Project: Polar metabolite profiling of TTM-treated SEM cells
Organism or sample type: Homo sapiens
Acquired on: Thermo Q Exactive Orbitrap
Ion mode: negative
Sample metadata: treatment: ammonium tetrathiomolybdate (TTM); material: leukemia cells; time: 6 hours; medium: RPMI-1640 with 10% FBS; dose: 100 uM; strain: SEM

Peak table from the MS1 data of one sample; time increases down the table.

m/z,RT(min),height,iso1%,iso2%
286.056,7.50,4.2e5,-,-
90.028,7.50,3.8e5,-,-
295.056,7.50,3.7e5,-,-
220.045,7.50,3.7e5,-,-
192.039,7.52,9.9e5,-,-
401.053,7.52,6.6e5,-,-
260.992,7.52,5.0e5,-,-
102.020,7.52,5.0e5,-,-
157.050,7.52,4.5e5,-,-
194.993,7.52,4.1e5,-,-
304.066,7.52,3.9e5,-,-
191.025,7.52,3.7e5,-,-
531.966,7.52,2.9e5,-,-
123.902,7.52,2.2e5,-,-
616.086,7.54,9.4e5,-,-
91.022,7.54,5.3e5,-,-
272.077,7.54,5.1e5,-,-
81.046,7.54,4.8e5,-,-
88.988,7.54,4.4e5,-,-
191.032,7.54,4.0e5,-,-
229.035,7.56,2.6e6,-,-
297.008,7.56,2.3e6,-,-
329.032,7.56,2.1e6,-,-
265.056,7.56,2.0e6,-,-
186.040,7.56,9.7e5,-,-
230.066,7.56,8.9e5,-,-
104.991,7.56,3.7e5,-,-
340.034,7.56,3.4e5,-,-
391.079,7.58,1.0e6,-,-
232.063,7.58,9.7e5,-,-
197.009,7.58,8.9e5,-,-
216.051,7.58,5.8e5,-,-
403.088,7.58,5.7e5,-,-
190.028,7.58,4.0e5,-,-
435.077,7.58,3.9e5,-,-
233.066,7.58,3.7e5,-,-
157.087,7.58,3.5e5,-,-
302.059,7.58,3.1e5,-,-
320.079,7.58,2.9e5,-,-
120.070,7.58,2.7e5,-,-
303.051,7.59,2.7e6,-,-
320.042,7.59,1.8e6,-,-
262.056,7.59,1.4e6,-,-
299.040,7.59,7.8e5,-,-
170.009,7.59,7.2e5,-,-
363.093,7.59,6.4e5,-,-
329.051,7.59,6.0e5,-,-
174.040,7.59,5.7e5,-,-
132.019,7.59,5.5e5,-,-
118.014,7.59,5.0e5,-,-
229.986,7.59,4.8e5,-,-
167.994,7.59,4.0e5,-,-
318.082,7.59,4.0e5,-,-
130.009,7.59,4.0e5,-,-
416.064,7.59,3.9e5,-,-
283.045,7.59,3.7e5,-,-
426.953,7.59,3.7e5,-,-
199.072,7.59,2.9e5,-,-
272.088,7.61,1.3e6,-,-
485.126,7.61,1.0e6,-,-
331.047,7.61,9.0e5,-,-
276.052,7.61,7.7e5,-,-
423.094,7.61,7.1e5,-,-
406.067,7.61,6.9e5,-,-
306.082,7.61,6.9e5,-,-
203.019,7.61,6.0e5,-,-
126.019,7.61,5.5e5,-,-
274.056,7.61,4.8e5,-,-
130.019,7.61,3.8e5,-,-
228.051,7.61,3.5e5,-,-
198.040,7.61,3.5e5,-,-
213.004,7.61,3.0e5,-,-
309.082,7.63,2.4e6,16,-
359.061,7.63,2.0e6,19,-
301.056,7.63,1.7e6,-,-
331.066,7.63,1.6e6,-,-
289.056,7.63,1.5e6,23,-
206.030,7.63,1.3e6,-,-
249.061,7.63,1.2e6,-,-
260.057,7.63,1.2e6,-,-
86.025,7.63,9.8e5,-,-
406.079,7.63,7.9e5,-,-
76.970,7.63,7.5e5,-,-
82.030,7.63,6.9e5,-,-
348.074,7.63,6.8e5,-,-
84.009,7.63,5.7e5,-,-
380.091,7.63,5.0e5,-,-
260.077,7.63,4.8e5,-,-
274.037,7.63,4.8e5,-,-
189.028,7.63,4.3e5,-,-
227.067,7.63,4.2e5,-,-
328.035,7.63,4.1e5,-,-
300.072,7.63,3.9e5,-,-
132.038,7.63,3.9e5,-,-
294.009,7.63,3.6e5,-,-
302.087,7.63,3.5e5,-,-
377.089,7.63,3.4e5,-,-
185.009,7.63,3.0e5,-,-
322.979,7.63,2.9e5,-,-
337.067,7.63,2.2e5,-,-
275.021,7.65,3.1e6,11,-
319.067,7.65,2.4e6,20,63
234.061,7.65,2.3e6,-,-
294.054,7.65,2.2e6,-,-
293.068,7.65,1.6e6,-,-
322.058,7.65,1.1e6,-,-
151.996,7.65,1.0e6,-,-
173.045,7.65,9.0e5,-,-
408.095,7.65,8.8e5,-,-
405.084,7.65,8.7e5,-,-
399.089,7.65,8.2e5,-,-
419.034,7.65,7.8e5,-,-
274.025,7.65,7.5e5,-,-
245.030,7.65,7.4e5,-,-
276.072,7.65,6.9e5,-,-
492.079,7.65,6.5e5,-,-
390.084,7.65,6.0e5,-,-
392.100,7.65,5.8e5,-,-
463.089,7.65,5.5e5,-,-
394.991,7.65,5.4e5,-,-
159.030,7.65,5.1e5,-,-
220.046,7.65,4.8e5,-,-
392.063,7.65,4.2e5,-,-
358.077,7.65,3.9e5,-,-
200.028,7.65,3.9e5,-,-
408.067,7.65,3.7e5,-,-
166.998,7.65,3.4e5,-,-
131.011,7.65,2.7e5,-,-
188.029,7.65,2.6e5,-,-
160.025,7.67,8.4e5,-,-
294.082,7.67,6.8e5,-,-
95.980,7.67,5.3e5,-,-
263.077,7.67,3.4e5,-,-
144.030,7.67,3.0e5,-,-
112.040,7.67,2.6e5,-,-
154.014,7.69,3.7e6,8,-
321.082,7.69,2.4e6,21,49
172.025,7.69,1.7e6,-,-
360.990,7.69,1.4e6,-,-
100.040,7.69,1.0e6,-,-
239.003,7.69,7.2e5,-,-
285.024,7.69,5.3e5,-,-
393.103,7.69,5.2e5,-,-
407.099,7.69,4.6e5,-,-
397.098,7.69,3.6e5,-,-
593.957,7.69,3.6e5,-,-
335.077,7.71,3.7e6,9,31
131.018,7.71,2.3e6,-,-
182.045,7.71,1.9e6,-,-
333.062,7.71,1.8e6,-,-
359.042,7.71,1.1e6,-,-
389.073,7.71,1.1e6,-,-
361.058,7.71,9.4e5,-,-
350.053,7.71,9.3e5,-,-
327.019,7.71,8.9e5,-,-
273.061,7.71,8.0e5,-,-
304.035,7.71,7.6e5,-,-
378.084,7.71,7.5e5,-,-
141.019,7.71,6.7e5,-,-
409.079,7.71,6.5e5,-,-
98.024,7.71,6.3e5,-,-
315.052,7.71,6.3e5,-,-
265.001,7.71,5.4e5,-,-
393.067,7.71,5.3e5,-,-
270.061,7.71,4.9e5,-,-
122.024,7.71,4.6e5,-,-
373.058,7.71,4.4e5,-,-
458.901,7.71,4.4e5,-,-
298.056,7.71,4.0e5,-,-
305.032,7.73,3.6e6,7,-
407.063,7.73,2.4e6,-,-
363.074,7.73,1.7e6,-,-
295.066,7.73,1.6e6,-,-
110.024,7.73,1.5e6,-,-
191.056,7.73,1.5e6,-,-
437.073,7.73,1.4e6,-,-
351.073,7.73,1.4e6,-,-
189.051,7.73,1.2e6,-,-
113.024,7.73,1.0e6,-,-
349.058,7.73,9.3e5,-,-
391.068,7.73,8.2e5,-,-
390.104,7.73,7.6e5,-,-
314.088,7.73,7.3e5,-,-
345.063,7.73,6.9e5,-,-
270.007,7.73,6.7e5,-,-
479.084,7.73,6.7e5,-,-
115.040,7.73,6.6e5,-,-
302.051,7.73,6.4e5,-,-
244.045,7.73,6.2e5,-,-
183.029,7.73,6.1e5,-,-
155.035,7.73,5.8e5,-,-
435.094,7.73,5.6e5,-,-
359.079,7.73,5.6e5,-,-
352.068,7.73,5.6e5,-,-
153.019,7.73,5.5e5,-,-
290.068,7.73,5.4e5,-,-
243.050,7.73,5.3e5,-,-
438.105,7.73,5.3e5,-,-
178.992,7.73,5.2e5,-,-
493.099,7.73,4.7e5,-,-
